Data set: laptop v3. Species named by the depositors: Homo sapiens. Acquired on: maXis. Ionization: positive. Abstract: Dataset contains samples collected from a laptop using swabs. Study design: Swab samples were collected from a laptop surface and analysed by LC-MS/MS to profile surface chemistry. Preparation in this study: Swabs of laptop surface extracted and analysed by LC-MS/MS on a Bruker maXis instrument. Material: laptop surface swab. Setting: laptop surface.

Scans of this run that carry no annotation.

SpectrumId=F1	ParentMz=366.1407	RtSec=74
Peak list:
130.0125 0.27
181.0874 0.32
183.0930 0.90
189.1468 0.31
197.0242 0.27
200.0869 0.33
206.1477 0.28
207.0977 0.28
211.0933 0.32
275.0508 0.28
305.1924 0.27
312.8231 0.28
313.7452 0.27
366.1402 1.00
//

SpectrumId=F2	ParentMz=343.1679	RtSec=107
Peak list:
105.0342 0.18
106.0400 0.07
109.1025 0.07
110.9569 0.08
156.9888 0.08
163.0792 0.16
165.0886 0.13
179.0117 0.08
183.0993 1.00
183.1272 0.14
184.1042 0.17
203.0742 0.08
223.0990 0.07
337.2480 0.08
//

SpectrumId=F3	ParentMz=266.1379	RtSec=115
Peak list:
109.0716 0.67
137.8920 0.89
145.0989 0.67
182.0628 0.85
192.0376 0.57
195.1197 0.83
207.1036 0.78
209.0774 0.61
210.9647 0.57
232.1406 0.64
232.9826 0.58
249.0145 0.90
249.1465 1.00
252.1749 0.61
//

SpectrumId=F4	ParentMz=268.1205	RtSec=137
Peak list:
102.0942 0.72
107.0515 0.54
112.9703 0.51
114.9615 0.51
136.0649 0.65
151.0554 0.61
155.9538 0.49
180.0638 0.61
184.0589 0.51
191.0522 0.50
209.1200 0.51
209.1488 0.51
231.8000 0.52
268.1207 1.00
//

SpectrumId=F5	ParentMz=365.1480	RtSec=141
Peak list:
54.0078 0.66
137.0677 0.67
168.0741 1.00
181.0473 0.74
199.0587 0.64
205.0895 0.81
209.0756 0.95
223.0922 0.72
227.1161 0.72
233.0675 0.64
241.1077 0.66
243.1164 0.71
278.1165 0.70
348.2030 0.65
//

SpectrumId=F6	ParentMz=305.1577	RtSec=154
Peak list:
94.0417 0.16
119.0702 0.16
122.0347 0.65
128.0632 0.15
134.0362 0.15
137.0594 1.00
152.0616 0.22
170.0704 0.15
180.0482 0.17
198.1006 0.16
227.0327 0.17
257.0872 0.17
259.1574 0.15
305.1577 0.64
//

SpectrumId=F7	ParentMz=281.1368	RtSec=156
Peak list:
97.0232 0.32
110.9756 0.42
117.0443 0.35
119.0389 0.35
163.0381 0.47
169.1475 0.35
173.9108 0.30
189.0811 0.33
193.0871 0.44
205.8691 0.30
214.1450 0.31
235.0560 0.31
251.1350 0.35
265.1416 1.00
//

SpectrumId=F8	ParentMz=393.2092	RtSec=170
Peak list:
137.0618 0.03
141.0906 0.04
143.0864 0.04
145.0388 0.03
151.0402 0.11
159.0798 0.04
167.0703 0.07
179.0805 0.06
209.0815 0.06
213.1536 0.04
287.2062 0.04
347.1623 0.04
368.0171 0.04
393.2089 1.00
//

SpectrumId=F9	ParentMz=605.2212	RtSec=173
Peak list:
165.0505 0.13
171.0848 0.13
248.0738 0.13
265.1320 0.13
266.1470 0.12
283.1580 0.12
299.0572 0.18
307.1115 0.18
307.1501 0.13
343.2086 0.13
347.1647 0.13
372.1335 0.12
435.1862 0.13
605.2253 1.00
//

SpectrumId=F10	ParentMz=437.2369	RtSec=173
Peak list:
71.0916 0.12
111.0405 0.15
151.0354 0.12
167.0719 0.14
174.0025 0.12
174.1022 0.10
179.0700 0.11
181.0523 0.10
211.1350 0.10
250.0863 0.10
251.0828 0.11
251.1294 0.13
374.1040 0.11
437.2390 1.00
//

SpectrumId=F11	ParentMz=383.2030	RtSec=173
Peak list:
99.0465 0.14
181.0552 0.12
193.0841 0.16
211.1019 0.14
217.0736 0.13
221.1119 0.14
239.1232 0.21
264.0651 0.11
298.0608 0.11
365.1953 0.15
367.2120 0.12
381.1498 0.12
381.1927 0.27
383.2033 1.00
//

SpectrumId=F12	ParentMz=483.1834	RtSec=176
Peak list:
107.0527 0.10
137.0602 0.24
203.0342 0.16
252.1262 0.12
267.1552 0.11
274.0819 0.11
281.1373 0.19
282.1383 0.13
283.1508 0.29
295.1118 0.18
297.1678 0.26
299.1511 0.12
481.2586 0.48
483.1844 1.00
//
